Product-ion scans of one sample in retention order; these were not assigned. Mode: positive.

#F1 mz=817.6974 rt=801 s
86.096 8
125.000 3
184.073 100
185.076 3

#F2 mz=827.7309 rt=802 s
86.096 9
124.999 4
184.073 100
185.077 4

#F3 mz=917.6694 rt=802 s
69.961 4
86.096 21
120.838 4
146.982 28
184.073 7
444.685 6
562.697 5
652.598 100
776.589 65
835.659 23

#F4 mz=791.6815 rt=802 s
86.096 8
125.000 4
184.073 100
185.077 4

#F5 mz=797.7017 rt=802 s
86.096 11
125.000 3
146.982 4
184.073 100
264.269 4

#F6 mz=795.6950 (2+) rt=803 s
86.096 8
184.073 100

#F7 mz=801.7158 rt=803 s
86.096 8
125.000 4
184.073 100
185.076 3
264.268 4

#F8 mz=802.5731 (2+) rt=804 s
86.096 11
95.085 4
120.966 11
125.000 3
164.008 10
184.073 100
185.076 10
252.268 4
264.268 35
463.220 3
661.551 7
759.523 6

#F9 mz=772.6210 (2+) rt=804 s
86.096 5
89.060 3
125.000 3
184.073 100

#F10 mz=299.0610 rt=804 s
62.982 7
73.047 9
91.057 20
91.910 6
135.003 7
227.041 10
267.018 9
268.997 19
281.057 6
283.048 54
284.028 9
285.027 100
299.061 44

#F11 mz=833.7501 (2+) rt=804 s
86.096 14
125.000 4
146.981 4
184.073 100
185.076 3

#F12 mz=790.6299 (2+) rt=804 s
86.096 8
125.000 4
184.073 100
185.077 8
605.552 5

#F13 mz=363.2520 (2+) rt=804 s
57.070 90
149.023 100

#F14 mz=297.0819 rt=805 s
73.047 12
91.057 14
225.043 13
265.019 8
266.999 17
281.050 54
283.030 100

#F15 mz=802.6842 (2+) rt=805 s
86.096 8
95.085 5
120.966 14
164.008 8
184.073 100
185.077 7
250.252 4
252.267 9
264.268 35
335.330 3
463.220 4
661.548 7
759.525 7

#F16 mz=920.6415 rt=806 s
86.096 35
94.884 12
102.969 10
125.894 10
146.982 38
184.072 25
198.770 10
204.025 10
236.152 11
277.003 11
652.600 100
655.611 24
776.591 65
835.664 26

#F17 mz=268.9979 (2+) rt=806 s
62.982 3
104.992 100
186.995 7

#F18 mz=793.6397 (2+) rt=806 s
86.096 9
125.000 4
184.073 100
185.076 4

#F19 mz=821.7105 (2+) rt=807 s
86.096 9
125.000 3
184.073 100

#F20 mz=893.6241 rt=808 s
86.096 34
87.090 5
136.965 6
146.981 36
184.073 19
272.114 7
652.600 100
652.703 6
696.542 7
776.590 62
795.066 8
834.466 7
835.658 17

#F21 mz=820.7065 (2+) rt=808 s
86.096 7
125.000 5
184.073 100
185.077 11
264.268 4
549.482 3

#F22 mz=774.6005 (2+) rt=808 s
57.070 4
69.070 5
71.085 6
74.096 4
81.070 3
83.085 3
85.101 4
86.096 6
95.085 6
97.101 5
109.101 3
111.116 3
184.073 100
633.581 29

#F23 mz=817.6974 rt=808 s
86.096 8
125.000 4
184.073 100
185.077 3

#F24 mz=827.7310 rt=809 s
86.096 11
125.000 4
184.073 100
185.077 4

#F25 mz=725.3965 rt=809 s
57.070 56
63.992 31
71.085 100
78.918 30
81.070 38
83.085 40
85.101 52
89.043 33
95.085 91
97.101 41
103.873 36
109.101 58
123.116 39
218.107 39
218.264 40
340.003 62
385.736 38
388.336 37

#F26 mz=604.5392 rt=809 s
91.997 10
236.238 14
272.916 11
323.305 11
353.110 8
426.036 9
499.805 9
569.563 16
604.538 100

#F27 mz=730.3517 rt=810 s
54.039 26
83.085 28
91.992 43
193.173 37
339.289 100
696.091 33

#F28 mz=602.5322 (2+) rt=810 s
55.426 10
57.070 12
62.639 11
64.186 10
68.828 12
71.085 11
71.607 12
85.101 13
89.029 12
101.543 11
137.122 12
144.964 13
213.006 22
214.983 15
229.001 37
230.002 14
235.869 12
236.237 35
264.268 26
309.405 16
324.401 16
414.749 14
567.557 23
602.532 100

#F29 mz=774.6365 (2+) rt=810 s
55.054 4
57.070 15
67.054 8
69.070 11
71.086 13
74.096 6
81.070 15
83.086 16
85.101 11
86.096 7
95.085 18
97.101 10
109.101 10
111.117 4
121.101 6
123.117 6
135.116 5
137.132 4
184.073 100
191.454 3
265.252 4
339.288 3
633.580 57

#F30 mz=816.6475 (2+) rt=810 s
86.096 7
125.000 5
184.073 100
185.076 11
186.078 3

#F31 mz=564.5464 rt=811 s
57.070 94
60.080 46
67.054 37
69.070 32
71.086 86
72.089 38
85.101 58
89.001 29
95.085 39
97.101 34
169.039 32
210.045 34
339.350 38
349.787 35
494.299 40
564.544 100

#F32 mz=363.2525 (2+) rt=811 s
57.070 91
149.023 100

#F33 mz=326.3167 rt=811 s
59.077 26
60.044 24
60.080 25
61.083 17
73.092 15
75.099 17
88.111 12
89.115 17
120.078 12
272.123 13
272.845 12
295.767 11
326.316 100

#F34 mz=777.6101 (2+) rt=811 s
55.054 7
57.070 22
67.054 9
69.070 19
71.085 17
81.070 16
83.085 16
83.103 7
85.101 12
86.096 10
95.085 23
97.101 7
109.101 12
111.117 8
135.117 10
142.581 7
143.901 7
144.248 7
167.482 7
174.016 9
174.156 7
184.073 100
193.948 8
204.769 8
277.604 7
297.064 7
636.588 84
732.256 8

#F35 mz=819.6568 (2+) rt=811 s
86.096 9
125.000 4
184.073 100
185.077 4

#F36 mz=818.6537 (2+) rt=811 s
86.096 8
124.999 3
184.073 100
185.077 11

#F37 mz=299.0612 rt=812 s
54.039 5
73.047 10
91.057 12
99.080 5
135.002 7
137.894 5
213.115 5
227.041 8
268.995 12
273.055 5
283.049 50
285.027 100
299.063 36

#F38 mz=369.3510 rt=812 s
57.070 11
69.070 11
71.086 13
81.070 32
83.085 19
93.070 11
95.085 43
97.101 14
107.085 12
109.101 45
121.101 14
123.117 21
133.101 14
135.117 39
147.117 54
149.132 23
161.132 58
163.148 15
175.148 24
189.164 12
201.162 9
203.179 12
215.179 17
233.225 9
243.210 14
259.242 15
324.326 42
369.348 100

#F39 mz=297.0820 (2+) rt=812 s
266.998 4
281.050 10
283.030 19
299.061 100

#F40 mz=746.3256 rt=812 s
67.685 15
68.238 16
74.579 17
75.424 19
86.195 15
92.213 20
184.073 100
356.015 21
697.814 23

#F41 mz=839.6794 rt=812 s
86.096 24
146.981 24
184.073 100
634.578 3
656.615 34
780.601 12

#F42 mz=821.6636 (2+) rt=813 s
86.096 8
125.000 4
184.073 100
185.077 4

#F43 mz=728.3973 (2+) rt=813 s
57.070 45
58.073 47
60.607 43
66.382 37
71.085 57
81.069 51
85.101 44
91.991 100
99.236 41
138.185 44
159.803 46
171.014 66
217.584 45
395.929 50
417.828 58

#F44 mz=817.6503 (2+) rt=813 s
86.096 8
125.000 4
184.073 100
185.077 6

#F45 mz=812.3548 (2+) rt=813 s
57.090 3
60.225 4
77.521 4
86.096 9
99.469 4
104.992 100
120.966 7
146.982 5
164.722 4
179.757 4
184.073 50
189.033 4
207.997 15
215.480 5
297.165 5
307.764 6
558.981 5
680.010 5

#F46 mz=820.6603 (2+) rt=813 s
86.096 7
124.999 4
184.073 100
185.077 9
549.487 4

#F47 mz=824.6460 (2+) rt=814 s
86.096 8
125.000 4
184.073 100
185.076 5

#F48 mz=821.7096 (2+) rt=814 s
86.096 7
125.000 3
184.073 100
185.076 4

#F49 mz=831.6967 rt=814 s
86.096 9
184.073 100
185.077 5

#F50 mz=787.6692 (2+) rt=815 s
86.096 8
184.073 100
646.620 3

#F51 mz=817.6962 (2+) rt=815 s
86.096 8
125.000 3
184.073 100
185.077 8

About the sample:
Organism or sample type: Homo sapiens
Instrument: Thermo Q Exactive Orbitrap
Time: 24 hours
Strain: A549
Method: reversed phase C18, positive mode
Genotype: wild type
Material: lung cancer cells
Sample: chromatography: Reversed phase; Phenomenex Kinetex C18 (150 x 2.1mm,2.6um)
Data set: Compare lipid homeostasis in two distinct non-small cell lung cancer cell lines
